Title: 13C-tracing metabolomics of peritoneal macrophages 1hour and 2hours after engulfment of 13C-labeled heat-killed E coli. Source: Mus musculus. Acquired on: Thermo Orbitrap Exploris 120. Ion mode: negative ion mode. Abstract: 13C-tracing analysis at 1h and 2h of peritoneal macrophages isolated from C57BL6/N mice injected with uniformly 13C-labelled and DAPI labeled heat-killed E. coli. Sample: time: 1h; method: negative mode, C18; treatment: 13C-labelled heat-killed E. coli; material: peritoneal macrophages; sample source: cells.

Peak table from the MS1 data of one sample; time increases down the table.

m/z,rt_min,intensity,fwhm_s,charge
78.919,0.76,3.8e5,2,-
279.039,0.76,1.7e5,8,1
172.994,0.77,1.2e5,32,-
201.026,0.77,4.5e5,15,-
187.010,0.78,3.7e5,8,1
148.044,0.78,3.1e5,2,-
117.929,0.78,1.8e5,2,-
190.054,0.79,1.3e5,10,-
160.893,0.79,1.2e5,9,-
194.906,0.81,5.3e5,4,-
78.919,0.81,3.9e5,2,-
75.009,0.81,9.7e4,14,-
201.124,0.82,3.9e5,11,1
136.892,0.82,3.0e5,5,-
101.024,0.82,1.6e5,24,-
250.951,0.83,9.9e4,6,-
126.965,0.83,4.6e5,2,-
84.991,0.84,1.4e5,7,-
127.001,0.84,7.5e5,2,-
135.895,0.84,1.1e5,5,-
159.894,0.84,1.1e5,10,-
120.032,0.85,2.8e5,2,-
136.892,0.85,3.0e5,2,-
162.893,0.86,1.9e5,13,-
187.109,0.86,5.5e5,9,1
187.010,0.86,2.6e5,53,-
78.919,0.87,3.9e5,9,-
258.182,0.87,3.7e5,9,-
159.894,0.87,1.2e5,2,-
160.893,0.87,1.4e5,9,-
194.906,0.88,5.7e5,3,-
136.892,0.88,3.0e5,48,-
143.916,0.88,1.2e5,8,-
117.929,0.88,2.1e5,4,-
117.929,0.91,2.1e5,1,-
114.934,0.91,1.1e5,29,-
126.965,0.91,4.4e5,6,-
80.917,0.91,4.0e5,9,-
159.894,0.91,1.2e5,1,-
135.895,0.91,1.0e5,43,-
141.017,0.93,8.4e5,1,-
117.929,0.93,2.1e5,2,-
159.894,0.93,1.2e5,2,-
127.001,0.93,5.8e5,1,-
120.032,0.93,2.8e5,6,-
177.968,0.93,1.5e5,12,-
68.014,0.93,1.3e5,10,-
89.024,0.94,1.3e5,3,-
177.968,0.95,1.6e5,3,-
127.001,0.96,5.4e5,2,-
68.014,0.96,1.3e5,3,-
89.024,0.97,1.2e5,1,-
120.032,0.97,2.7e5,1,-
117.929,0.97,2.2e5,2,-
80.917,0.97,4.0e5,9,-
286.189,0.97,2.0e5,9,1
164.072,0.98,6.3e5,1,-
194.906,0.98,4.5e5,1,-
117.929,0.99,2.0e5,1,-
202.987,0.99,9.6e4,18,-
194.906,1.00,5.0e5,3,-
103.040,1.00,2.9e5,9,-
278.115,1.00,1.7e5,7,1
159.894,1.00,1.2e5,3,-
162.893,1.01,2.0e5,10,-
147.045,1.01,9.1e4,2,-
251.104,1.01,7.2e5,7,1
143.916,1.01,1.6e5,3,-
83.025,1.01,3.1e5,16,-
68.014,1.01,1.4e5,2,-
247.112,1.02,1.3e5,6,-
177.968,1.02,1.7e5,3,-
89.024,1.02,1.3e5,5,-
147.045,1.02,1.2e5,2,-
160.893,1.03,1.2e5,3,-
292.130,1.04,2.0e5,6,1
68.014,1.04,1.5e5,29,-
177.968,1.04,1.7e5,2,-
365.135,1.04,1.1e5,8,-
194.906,1.05,5.0e5,1,-
160.893,1.06,1.3e5,1,-
159.894,1.06,1.1e5,2,-
120.032,1.06,2.9e5,4,-
194.906,1.07,4.9e5,2,-
143.916,1.07,2.2e5,4,-
78.919,1.07,3.8e5,2,-
117.929,1.07,2.3e5,6,-
159.894,1.07,1.2e5,1,-
156.895,1.08,1.1e5,40,-
134.895,1.08,8.9e5,30,-
83.025,1.09,2.9e5,7,-
177.969,1.09,1.6e5,2,-
89.024,1.09,1.3e5,1,-
126.965,1.10,4.4e5,9,-
147.045,1.10,1.5e5,5,1
96.970,1.10,3.5e5,2,-
159.894,1.11,1.2e5,9,-
194.906,1.11,5.1e5,1,-
78.919,1.11,3.8e5,3,-
143.916,1.13,1.9e5,10,-
